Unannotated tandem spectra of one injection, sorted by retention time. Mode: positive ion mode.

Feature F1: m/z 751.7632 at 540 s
- 751.762   555
- 737.748   999
- 737.607   51
- 711.377   338
- 710.382   761
- 709.377   50
- 650.641   96
- 634.638   21
- 632.633   237
- 614.620   28
- 579.538   21
- 383.216   21
- 264.268   51
- 102.128   185
- 88.112   29

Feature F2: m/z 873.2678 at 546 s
- 873.266   139
- 846.694   999
- 788.612   46
- 786.600   200
- 782.566   220
- 759.570   76
- 758.568   21
- 184.072   274

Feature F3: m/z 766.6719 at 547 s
- 766.668   999
- 720.673   143
- 720.636   29
- 720.592   505
- 703.579   19
- 685.600   22
- 685.572   16
- 685.542   54
- 657.577   234
- 652.657   99
- 634.652   90
- 625.510   26
- 617.169   19
- 616.181   35
- 579.538   147
- 577.503   19
- 369.351   392
- 335.219   27
- 184.074   42
- 161.129   20
- 102.128   20
- 88.112   160

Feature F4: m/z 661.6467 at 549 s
- 661.648   102
- 626.613   999
- 492.404   214
- 475.298   61
- 419.233   25
- 363.174   60
- 360.352   84
- 346.333   97
- 307.111   33
- 293.209   30
- 277.214   26
- 251.045   30

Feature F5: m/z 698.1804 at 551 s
- 698.178   401
- 689.654   44
- 689.569   627
- 674.639   64
- 656.168   999
- 638.159   28
- 626.158   56
- 594.166   82
- 521.140   109
- 384.333   21
- 370.355   23
- 369.349   36

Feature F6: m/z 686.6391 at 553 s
- 686.640   999
- 684.617   287
- 651.599   29
- 649.592   16
- 616.173   12
- 551.506   17
- 529.462   34
- 523.471   34
- 469.416   17
- 468.416   20
- 467.408   114
- 441.383   23
- 439.378   59
- 412.356   13
- 411.345   44
- 387.363   18
- 383.314   26
- 371.356   17
- 370.355   42
- 369.350   55
- 318.215   20
- 317.213   36

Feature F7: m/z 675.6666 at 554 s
- 675.666   185
- 658.639   39
- 640.627   999
- 360.352   635

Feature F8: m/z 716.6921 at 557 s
- 716.691   660
- 711.699   27
- 711.642   37
- 711.567   999
- 710.620   29
- 642.632   273
- 343.224   52
- 59.062   421

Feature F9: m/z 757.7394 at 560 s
- 757.743   289
- 697.589   277
- 696.595   999
- 682.635   24
- 679.562   23
- 661.606   21
- 581.540   35
- 415.306   21
- 374.267   37
- 373.264   55
- 369.352   495
- 356.255   60
- 355.250   81
- 311.225   28
- 293.210   21
- 184.072   83
- 100.112   74

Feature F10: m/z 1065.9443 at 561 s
- 1065.944   256
- 758.570   28
- 757.745   57
- 757.610   200
- 757.556   29
- 697.590   60
- 696.592   38
- 675.664   219
- 658.642   22
- 640.629   596
- 392.285   23
- 391.284   999
- 360.351   35
- 279.158   62
- 167.034   31
- 149.023   98

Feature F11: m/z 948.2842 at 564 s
- 948.289   999
- 945.250   10
- 931.749   9
- 687.646   12
- 687.570   403
- 369.352   226
- 319.227   58
- 301.216   10
- 184.073   14
- 59.062   58

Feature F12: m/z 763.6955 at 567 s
- 709.646   34
- 709.554   999
- 676.244   21
- 617.179   147
- 616.177   683
- 576.505   141
- 575.503   37
- 557.161   30
- 490.397   52
- 489.395   26
- 466.401   54
- 465.393   41
- 464.384   24
- 341.209   102
- 185.075   38
- 184.073   219
- 88.112   21

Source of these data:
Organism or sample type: Mus musculus
Sample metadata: material: plasma; treatment: maternal Mediterranean high-fat diet, no BPA; time: 10 months
Study: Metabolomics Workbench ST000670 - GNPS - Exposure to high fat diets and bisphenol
